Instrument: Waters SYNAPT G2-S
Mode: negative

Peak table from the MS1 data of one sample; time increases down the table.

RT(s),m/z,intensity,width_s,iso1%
51,159.029,2.2e3,20,-
51,142.051,1.9e3,13,-
51,115.004,1.9e3,13,-
51,190.018,1.3e3,17,-
51,238.890,8.9e2,13,-
51,130.051,4.0e2,37,-
54,218.905,2.2e3,17,-
54,424.046,2.0e3,24,-
54,134.895,1.5e3,20,-
54,133.050,1.4e3,29,-
54,194.960,1.3e3,24,-
59,341.898,2.4e3,17,-
59,151.887,1.1e3,17,-
59,251.903,9.5e2,17,-
59,206.997,6.4e2,17,-
63,468.873,2.3e3,20,-
63,562.930,2.3e3,17,-
63,421.000,2.2e3,17,-
63,738.984,1.5e3,20,-
63,168.030,1.5e3,45,-
63,199.941,1.3e3,20,-
63,228.939,1.3e3,17,-
63,334.947,8.4e2,20,-
63,168.889,7.8e2,17,-
63,275.901,5.2e2,20,-
63,389.064,4.2e2,15,-
66,268.996,2.5e3,15,-
66,151.026,2.0e3,17,-
66,173.093,2.0e3,24,-
66,148.040,1.9e3,28,-
66,354.931,1.9e3,20,-
66,216.097,1.3e3,20,-
66,343.026,1.3e3,20,-
66,270.959,9.2e2,44,-
66,463.101,6.7e2,20,-
66,213.001,6.7e2,29,-
66,370.905,6.3e2,28,-
66,155.951,5.4e2,24,-
71,359.097,2.5e3,13,-
71,365.134,2.3e3,20,-
